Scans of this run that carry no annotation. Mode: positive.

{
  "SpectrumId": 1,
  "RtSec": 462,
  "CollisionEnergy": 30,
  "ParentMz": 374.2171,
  "masses": [221.7650, 175.1913, 88.1115, 74.0964, 59.0602],
  "heights": [423, 430, 999, 622, 462]
}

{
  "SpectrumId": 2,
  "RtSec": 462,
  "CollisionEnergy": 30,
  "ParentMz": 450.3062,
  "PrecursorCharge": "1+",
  "masses": [218.7643, 99.0439, 88.1119, 60.0805],
  "heights": [320, 320, 999, 422]
}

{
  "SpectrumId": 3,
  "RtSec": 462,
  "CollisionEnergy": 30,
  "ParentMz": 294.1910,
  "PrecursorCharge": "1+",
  "masses": [103.5673],
  "heights": [999]
}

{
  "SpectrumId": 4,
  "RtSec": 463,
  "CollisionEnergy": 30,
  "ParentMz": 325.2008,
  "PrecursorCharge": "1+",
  "masses": [134.5818, 130.1075, 113.0593, 97.6215, 93.2559, 89.3251, 81.3341],
  "heights": [902, 920, 880, 999, 978, 947, 831]
}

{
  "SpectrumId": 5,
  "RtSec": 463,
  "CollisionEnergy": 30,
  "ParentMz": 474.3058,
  "masses": [233.3904, 109.6842, 88.1123, 59.0603, 57.7515],
  "heights": [299, 295, 999, 533, 264]
}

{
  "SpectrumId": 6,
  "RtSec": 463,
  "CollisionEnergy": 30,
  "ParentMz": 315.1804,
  "masses": [286.6052, 282.4235, 278.6957, 222.6845, 207.1096, 153.9673, 68.7819, 58.6257, 51.7529],
  "heights": [766, 762, 822, 869, 999, 778, 822, 926, 980]
}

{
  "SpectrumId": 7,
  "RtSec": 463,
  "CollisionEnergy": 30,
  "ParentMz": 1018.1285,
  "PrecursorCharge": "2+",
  "masses": [1834.1381, 1833.1344, 1133.7227, 1000.6402, 1000.1384, 999.6409, 999.1478, 782.4749, 750.9920, 650.4384, 499.3029, 485.2924, 367.2608, 298.2020, 284.1866, 216.1230, 202.1065, 166.1590],
  "heights": [133, 134, 61, 306, 612, 999, 223, 82, 99, 77, 73, 77, 159, 74, 59, 319, 73, 357]
}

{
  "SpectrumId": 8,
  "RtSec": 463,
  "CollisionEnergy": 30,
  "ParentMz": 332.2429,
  "masses": [211.3934, 100.1663, 95.6487, 88.1121, 66.8152, 65.5482, 65.0031, 58.1033],
  "heights": [787, 830, 746, 999, 728, 881, 850, 817]
}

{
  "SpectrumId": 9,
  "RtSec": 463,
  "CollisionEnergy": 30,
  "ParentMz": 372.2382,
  "masses": [130.1190, 109.1001, 88.1117, 60.0669],
  "heights": [228, 237, 999, 226]
}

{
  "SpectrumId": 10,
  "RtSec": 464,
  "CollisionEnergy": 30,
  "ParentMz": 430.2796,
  "masses": [419.2362, 348.3618, 205.2715, 94.4714, 88.1119, 56.6095, 50.3550],
  "heights": [335, 340, 329, 341, 999, 306, 322]
}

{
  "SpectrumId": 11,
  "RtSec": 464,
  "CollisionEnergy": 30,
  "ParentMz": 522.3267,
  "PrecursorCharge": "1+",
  "masses": [394.4118, 88.1116, 70.9238, 61.0223, 59.0603],
  "heights": [511, 999, 519, 498, 618]
}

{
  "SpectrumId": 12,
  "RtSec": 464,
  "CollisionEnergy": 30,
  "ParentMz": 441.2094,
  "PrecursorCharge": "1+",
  "masses": [74.0716, 71.8097, 70.8071, 68.1237, 65.6841, 59.0604],
  "heights": [828, 917, 806, 803, 999, 874]
}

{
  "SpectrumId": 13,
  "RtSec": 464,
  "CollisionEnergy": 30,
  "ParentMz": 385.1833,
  "masses": [109.0645, 97.0644, 88.1119, 72.0211, 60.9637, 55.9648],
  "heights": [858, 793, 999, 424, 338, 344]
}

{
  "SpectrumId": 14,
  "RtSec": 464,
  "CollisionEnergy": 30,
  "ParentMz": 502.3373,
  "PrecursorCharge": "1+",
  "masses": [328.1526, 309.4161, 91.3095, 88.1120, 80.6577, 59.8025, 59.0604],
  "heights": [260, 225, 243, 999, 240, 250, 300]
}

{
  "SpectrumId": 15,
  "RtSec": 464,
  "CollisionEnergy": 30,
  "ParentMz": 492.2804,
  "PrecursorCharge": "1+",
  "masses": [446.4128, 346.1693, 154.8096, 102.1275, 88.1122, 77.0681, 59.0604],
  "heights": [329, 331, 335, 999, 731, 276, 622]
}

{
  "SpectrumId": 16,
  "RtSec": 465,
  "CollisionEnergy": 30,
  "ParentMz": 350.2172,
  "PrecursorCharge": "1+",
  "masses": [327.4627, 306.0756, 116.9385, 108.9034, 62.5859, 59.1361],
  "heights": [960, 999, 853, 831, 847, 830]
}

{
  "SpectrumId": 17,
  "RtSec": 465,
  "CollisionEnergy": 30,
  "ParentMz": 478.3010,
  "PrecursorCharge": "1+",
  "masses": [388.1737, 277.3480, 144.0840, 88.1118],
  "heights": [87, 79, 101, 999]
}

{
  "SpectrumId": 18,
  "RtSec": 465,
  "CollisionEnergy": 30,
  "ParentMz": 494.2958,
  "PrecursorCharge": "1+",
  "masses": [446.1641, 411.1444, 358.6656, 355.1103, 354.0736, 251.8321, 213.2248, 180.9929, 172.8394, 148.9792, 144.1015, 143.1118, 137.9686, 123.0798, 119.9356, 119.9240, 88.1120, 59.0603],
  "heights": [906, 917, 850, 927, 963, 863, 869, 965, 989, 942, 900, 932, 976, 894, 954, 854, 908, 999]
}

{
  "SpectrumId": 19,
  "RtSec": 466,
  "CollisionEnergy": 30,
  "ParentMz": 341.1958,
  "masses": [168.5656, 152.0550, 126.5819, 101.3144, 86.6012, 54.8198, 53.3559, 53.0522],
  "heights": [856, 946, 905, 839, 861, 777, 999, 918]
}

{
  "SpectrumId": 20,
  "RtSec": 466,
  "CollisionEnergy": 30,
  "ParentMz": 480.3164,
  "masses": [478.1430, 379.1376, 118.1427, 97.0649, 88.1121],
  "heights": [401, 434, 438, 606, 999]
}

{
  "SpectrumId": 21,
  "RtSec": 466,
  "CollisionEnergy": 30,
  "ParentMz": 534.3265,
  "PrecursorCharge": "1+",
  "masses": [247.2055, 230.8063, 213.8147, 123.0807, 89.8954, 88.1119, 59.0603],
  "heights": [546, 646, 619, 622, 517, 999, 687]
}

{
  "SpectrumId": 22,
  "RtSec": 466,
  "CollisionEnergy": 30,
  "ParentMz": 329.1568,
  "masses": [323.4010, 197.9640, 172.9237, 126.8438, 76.0917, 59.0605, 50.0603],
  "heights": [999, 846, 904, 836, 851, 911, 936]
}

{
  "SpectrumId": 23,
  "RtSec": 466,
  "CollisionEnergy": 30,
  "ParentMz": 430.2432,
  "masses": [269.5257, 206.3849, 183.7210, 181.5764, 176.3961, 88.1119, 76.5224],
  "heights": [286, 241, 244, 230, 296, 999, 281]
}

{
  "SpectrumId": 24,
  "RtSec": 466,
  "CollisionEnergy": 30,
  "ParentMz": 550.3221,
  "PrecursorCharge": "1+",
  "masses": [202.2269, 197.9471, 116.6437, 88.1123, 72.1160],
  "heights": [548, 531, 586, 999, 602]
}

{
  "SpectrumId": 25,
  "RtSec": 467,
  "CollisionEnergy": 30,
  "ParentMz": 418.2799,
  "masses": [234.9577, 163.9294, 161.8380, 123.0803, 120.9350, 89.9372, 88.1122, 74.0963, 59.0601],
  "heights": [416, 425, 416, 416, 380, 381, 999, 489, 612]
}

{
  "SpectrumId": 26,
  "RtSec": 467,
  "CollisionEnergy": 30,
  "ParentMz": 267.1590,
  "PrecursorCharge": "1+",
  "masses": [267.1562, 169.0861, 155.4573, 120.8279, 114.7512, 99.5581],
  "heights": [632, 999, 607, 599, 688, 605]
}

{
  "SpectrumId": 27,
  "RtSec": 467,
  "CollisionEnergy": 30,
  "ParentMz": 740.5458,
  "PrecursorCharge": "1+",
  "masses": [635.2604, 184.0732, 88.1119],
  "heights": [40, 599, 999]
}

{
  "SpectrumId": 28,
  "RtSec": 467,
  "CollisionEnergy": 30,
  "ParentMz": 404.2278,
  "masses": [211.9695, 204.7965, 177.2757, 88.1117, 61.1435],
  "heights": [200, 198, 189, 999, 197]
}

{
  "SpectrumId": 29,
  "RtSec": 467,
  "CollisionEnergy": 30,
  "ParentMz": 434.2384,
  "masses": [92.4598, 91.9793, 88.1120, 79.7198, 77.4515, 59.0605, 54.6544, 54.4152, 51.6501],
  "heights": [294, 283, 999, 297, 278, 380, 292, 298, 271]
}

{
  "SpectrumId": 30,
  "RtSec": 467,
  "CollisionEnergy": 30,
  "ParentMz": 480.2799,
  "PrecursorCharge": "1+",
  "masses": [187.3877, 154.3849, 90.1911, 89.0297, 88.1119, 65.3035, 61.3154, 60.3787],
  "heights": [658, 618, 579, 527, 999, 519, 563, 518]
}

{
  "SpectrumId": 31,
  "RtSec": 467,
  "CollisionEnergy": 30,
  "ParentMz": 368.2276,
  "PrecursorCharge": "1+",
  "masses": [304.8755, 270.0214, 205.3242, 108.7883, 108.7791, 84.1272, 84.0147, 58.2489],
  "heights": [999, 818, 778, 773, 778, 756, 812, 813]
}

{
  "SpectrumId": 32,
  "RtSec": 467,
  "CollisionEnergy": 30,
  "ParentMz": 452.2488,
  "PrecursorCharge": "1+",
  "masses": [273.1666, 211.0844, 107.1150, 82.9368],
  "heights": [868, 999, 790, 829]
}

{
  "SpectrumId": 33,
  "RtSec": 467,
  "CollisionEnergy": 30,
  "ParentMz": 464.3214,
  "masses": [346.2250, 328.2554, 202.8218, 182.8468, 111.1081, 102.1276, 95.0864, 88.1121, 74.0964],
  "heights": [748, 714, 718, 662, 644, 705, 610, 999, 985]
}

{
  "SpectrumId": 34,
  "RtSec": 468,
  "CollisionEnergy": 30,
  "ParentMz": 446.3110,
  "masses": [102.1272, 88.1118, 62.0401, 57.6023],
  "heights": [438, 999, 204, 190]
}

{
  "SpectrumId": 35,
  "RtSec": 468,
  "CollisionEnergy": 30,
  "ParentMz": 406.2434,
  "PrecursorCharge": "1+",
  "masses": [285.0804, 116.9923, 88.1120, 59.0146],
  "heights": [431, 389, 999, 398]
}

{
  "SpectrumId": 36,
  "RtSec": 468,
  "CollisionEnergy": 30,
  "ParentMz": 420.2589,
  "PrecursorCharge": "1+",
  "masses": [357.8365, 176.0820, 88.1117, 59.0605],
  "heights": [689, 734, 819, 999]
}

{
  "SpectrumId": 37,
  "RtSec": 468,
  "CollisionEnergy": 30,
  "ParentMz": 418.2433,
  "masses": [179.0602, 102.1279, 88.1120, 74.0962],
  "heights": [378, 433, 999, 487]
}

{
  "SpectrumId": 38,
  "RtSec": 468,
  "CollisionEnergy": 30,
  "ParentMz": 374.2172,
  "masses": [284.3250, 184.6368, 123.2488, 88.1119, 74.0962, 62.2211, 59.5438],
  "heights": [206, 208, 193, 999, 325, 248, 210]
}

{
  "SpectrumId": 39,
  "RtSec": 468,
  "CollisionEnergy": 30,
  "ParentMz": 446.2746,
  "masses": [122.4562, 119.1677, 88.1122, 53.2186],
  "heights": [257, 225, 999, 249]
}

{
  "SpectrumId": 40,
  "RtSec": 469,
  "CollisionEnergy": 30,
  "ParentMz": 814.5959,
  "masses": [814.5920, 192.0036, 184.0731],
  "heights": [62, 65, 999]
}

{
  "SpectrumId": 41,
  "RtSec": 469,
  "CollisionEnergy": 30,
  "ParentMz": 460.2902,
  "masses": [383.3163, 236.2513, 197.8928, 159.0654, 119.0857, 102.1273, 88.1121, 80.9244],
  "heights": [531, 289, 271, 823, 945, 352, 999, 303]
}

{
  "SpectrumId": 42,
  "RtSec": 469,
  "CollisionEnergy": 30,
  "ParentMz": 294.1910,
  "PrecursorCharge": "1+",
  "masses": [146.3673, 115.0420, 65.8498, 62.4112, 60.8265, 51.0825],
  "heights": [904, 840, 949, 955, 999, 946]
}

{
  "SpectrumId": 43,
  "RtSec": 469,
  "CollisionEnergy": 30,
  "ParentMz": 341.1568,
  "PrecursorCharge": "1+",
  "masses": [212.8826, 123.0801, 88.1119, 59.0597],
  "heights": [938, 772, 929, 999]
}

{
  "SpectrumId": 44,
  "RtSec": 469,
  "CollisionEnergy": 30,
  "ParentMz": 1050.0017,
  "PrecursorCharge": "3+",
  "masses": [1483.9331, 1483.4481, 1265.7458, 1050.0104, 979.2985, 978.9823, 950.2577, 902.0882, 851.5385, 850.5279, 658.9439, 568.3640, 485.2842, 367.2612, 298.1999, 285.1811, 284.1868, 216.1230],
  "heights": [235, 259, 173, 999, 173, 178, 141, 162, 140, 156, 207, 167, 174, 270, 176, 444, 256, 626]
}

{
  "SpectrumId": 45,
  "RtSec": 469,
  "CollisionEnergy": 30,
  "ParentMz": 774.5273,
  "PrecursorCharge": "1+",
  "masses": [662.3970, 346.6807, 184.0741, 115.5945],
  "heights": [335, 389, 999, 309]
}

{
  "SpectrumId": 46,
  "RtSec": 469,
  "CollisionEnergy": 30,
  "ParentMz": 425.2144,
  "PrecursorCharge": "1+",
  "masses": [179.2831, 123.0808, 101.1972],
  "heights": [739, 999, 683]
}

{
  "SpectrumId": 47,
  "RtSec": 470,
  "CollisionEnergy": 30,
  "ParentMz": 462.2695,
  "masses": [423.8904, 285.7328, 123.0810, 102.1278, 99.0433, 88.1119, 66.0762, 59.0602],
  "heights": [291, 297, 371, 712, 396, 999, 307, 389]
}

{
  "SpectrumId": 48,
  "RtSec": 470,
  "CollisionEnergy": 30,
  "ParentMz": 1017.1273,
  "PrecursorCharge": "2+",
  "masses": [1833.0465, 1832.1185, 1418.9159, 1000.1394, 999.6389, 999.1391, 768.4746, 689.4830, 367.2635, 284.1846, 249.9795, 245.8634, 242.6015, 222.3824, 216.1222, 202.1074, 166.1595, 158.4377],
  "heights": [151, 190, 110, 347, 999, 690, 137, 85, 79, 93, 81, 79, 81, 98, 120, 135, 470, 76]
}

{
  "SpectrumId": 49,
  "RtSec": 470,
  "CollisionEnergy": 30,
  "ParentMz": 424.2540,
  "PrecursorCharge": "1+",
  "masses": [146.8292, 138.3416, 133.0861, 99.8714, 73.6081, 68.8208, 63.2746],
  "heights": [618, 559, 999, 682, 745, 587, 629]
}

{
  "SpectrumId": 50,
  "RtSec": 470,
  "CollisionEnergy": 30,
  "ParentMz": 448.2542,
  "masses": [157.0633, 113.0590, 88.1119, 59.0603],
  "heights": [103, 155, 999, 183]
}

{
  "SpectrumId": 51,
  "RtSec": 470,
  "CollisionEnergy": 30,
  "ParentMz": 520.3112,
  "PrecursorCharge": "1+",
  "masses": [370.9521, 325.0282, 138.1872, 126.6474, 88.1119],
  "heights": [450, 501, 407, 564, 999]
}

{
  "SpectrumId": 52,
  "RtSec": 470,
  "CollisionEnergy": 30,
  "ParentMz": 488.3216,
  "masses": [465.0517, 294.1595, 213.5008, 187.3106, 88.1121],
  "heights": [353, 281, 332, 309, 999]
}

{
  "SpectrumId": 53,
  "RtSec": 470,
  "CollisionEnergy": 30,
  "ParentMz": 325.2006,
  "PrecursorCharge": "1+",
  "masses": [214.0627, 195.2671, 153.1744, 85.3266, 53.4220],
  "heights": [880, 999, 886, 894, 932]
}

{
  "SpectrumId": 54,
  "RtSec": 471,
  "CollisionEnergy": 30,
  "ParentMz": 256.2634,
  "masses": [256.2637, 168.7945, 111.0436, 67.7220, 67.3533],
  "heights": [999, 141, 138, 122, 109]
}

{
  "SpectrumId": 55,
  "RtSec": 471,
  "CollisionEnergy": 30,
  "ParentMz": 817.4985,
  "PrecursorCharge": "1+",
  "masses": [817.5033, 645.4910, 623.4982, 579.9467, 553.7113, 453.0793, 195.0241, 195.0029, 194.1483, 188.2325, 185.0767, 184.0731],
  "heights": [89, 268, 72, 58, 51, 49, 79, 935, 44, 49, 65, 999]
}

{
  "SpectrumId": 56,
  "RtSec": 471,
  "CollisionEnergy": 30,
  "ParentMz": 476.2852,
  "masses": [168.6210, 164.7443, 88.1120, 74.0963, 60.7307, 59.0602, 57.5246],
  "heights": [320, 335, 999, 537, 333, 339, 326]
}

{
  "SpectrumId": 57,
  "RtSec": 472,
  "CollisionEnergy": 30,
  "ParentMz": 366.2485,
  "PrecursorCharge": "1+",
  "masses": [123.0795, 103.5347, 84.3249, 72.1348, 66.8231, 54.8398],
  "heights": [999, 926, 867, 988, 809, 776]
}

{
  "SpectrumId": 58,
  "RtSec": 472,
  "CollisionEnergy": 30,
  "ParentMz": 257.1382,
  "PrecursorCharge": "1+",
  "masses": [133.5299],
  "heights": [999]
}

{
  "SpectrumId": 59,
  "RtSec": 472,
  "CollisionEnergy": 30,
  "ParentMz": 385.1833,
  "masses": [109.0656, 102.1272, 97.0645, 88.1120, 77.0298, 66.9951],
  "heights": [431, 533, 943, 999, 480, 445]
}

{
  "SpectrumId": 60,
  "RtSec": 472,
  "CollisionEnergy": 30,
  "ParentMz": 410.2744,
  "masses": [305.7053, 283.7375, 233.1003, 52.0351],
  "heights": [782, 852, 999, 953]
}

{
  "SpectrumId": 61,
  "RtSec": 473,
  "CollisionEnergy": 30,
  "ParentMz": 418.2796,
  "masses": [113.1158, 109.1472, 88.1120, 74.0964, 59.0604],
  "heights": [290, 282, 999, 327, 376]
}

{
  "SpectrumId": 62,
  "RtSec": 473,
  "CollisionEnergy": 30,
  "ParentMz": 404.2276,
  "masses": [249.5575, 127.6639, 110.6251, 88.1119, 79.5441, 70.5929, 69.0070],
  "heights": [261, 209, 244, 999, 236, 238, 243]
}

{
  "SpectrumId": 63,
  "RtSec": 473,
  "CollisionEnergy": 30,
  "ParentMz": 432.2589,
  "masses": [113.4628, 99.0434, 88.1119, 81.1967],
  "heights": [200, 158, 999, 161]
}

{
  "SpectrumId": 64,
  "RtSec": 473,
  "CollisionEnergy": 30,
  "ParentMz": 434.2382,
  "masses": [330.9256, 272.8445, 183.1313, 163.0089, 88.1120, 77.0039, 74.0964],
  "heights": [327, 332, 271, 339, 999, 317, 605]
}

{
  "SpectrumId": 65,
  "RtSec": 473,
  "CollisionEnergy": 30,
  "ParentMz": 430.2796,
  "masses": [428.0952, 123.0408, 88.1120, 64.0718],
  "heights": [234, 253, 999, 201]
}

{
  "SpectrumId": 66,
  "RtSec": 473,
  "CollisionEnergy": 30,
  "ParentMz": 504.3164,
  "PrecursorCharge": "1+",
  "masses": [478.2663, 346.7508, 97.0647, 88.1120, 83.9925],
  "heights": [252, 332, 277, 999, 256]
}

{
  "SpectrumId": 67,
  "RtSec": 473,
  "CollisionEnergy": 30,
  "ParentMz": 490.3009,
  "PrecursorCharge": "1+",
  "masses": [483.8280, 424.6674, 300.8546, 88.1119, 74.0961],
  "heights": [321, 355, 364, 999, 421]
}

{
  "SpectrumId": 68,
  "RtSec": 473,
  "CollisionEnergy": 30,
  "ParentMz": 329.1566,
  "masses": [329.1578, 166.1342, 133.1876, 127.1861, 86.5595, 84.3948, 81.5422, 58.3190, 54.9893, 54.2873],
  "heights": [997, 867, 852, 999, 972, 768, 844, 915, 853, 819]
}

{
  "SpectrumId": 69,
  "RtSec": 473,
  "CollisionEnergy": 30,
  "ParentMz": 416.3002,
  "masses": [262.1707, 220.4201, 207.7122, 102.7948, 102.1277, 88.1122, 63.8803, 61.5415, 53.2558],
  "heights": [297, 304, 306, 322, 403, 999, 288, 268, 297]
}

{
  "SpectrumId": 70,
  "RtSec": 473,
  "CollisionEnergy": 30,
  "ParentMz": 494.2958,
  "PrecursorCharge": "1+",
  "masses": [256.8131, 229.8418, 211.9141, 147.7000, 125.5358],
  "heights": [895, 825, 999, 875, 989]
}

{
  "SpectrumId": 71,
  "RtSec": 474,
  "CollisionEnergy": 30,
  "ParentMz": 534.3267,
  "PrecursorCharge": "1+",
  "masses": [162.0175, 138.0033, 123.1159, 88.1119, 59.0601],
  "heights": [438, 493, 515, 709, 999]
}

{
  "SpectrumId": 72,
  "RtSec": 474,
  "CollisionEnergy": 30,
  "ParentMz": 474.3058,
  "masses": [221.9536, 94.0595, 88.1121, 59.0604, 57.9390],
  "heights": [329, 258, 999, 528, 289]
}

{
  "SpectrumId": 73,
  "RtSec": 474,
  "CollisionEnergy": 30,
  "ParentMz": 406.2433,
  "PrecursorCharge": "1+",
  "masses": [287.8441, 111.1326, 111.0807, 100.8549, 88.1120, 63.9574],
  "heights": [514, 662, 548, 593, 999, 460]
}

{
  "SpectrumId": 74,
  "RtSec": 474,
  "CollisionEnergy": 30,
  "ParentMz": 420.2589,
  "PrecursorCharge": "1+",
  "masses": [251.3161, 113.0599, 99.0439, 88.1121, 59.0605, 56.9800],
  "heights": [693, 947, 808, 999, 679, 679]
}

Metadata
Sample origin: Caenorhabditis elegans
Instrument: Thermo Orbitrap ID-X Tribrid
Material: whole worms (day 1 adults)
Medium: NGM plates with OP50, 51 mM NaCl
Genotype: osm-8(dr170) mutant
Time: day 1 adult
Method: positive mode lipidomics, C18
Sample: sample source: C.Elegans tissue
Dataset: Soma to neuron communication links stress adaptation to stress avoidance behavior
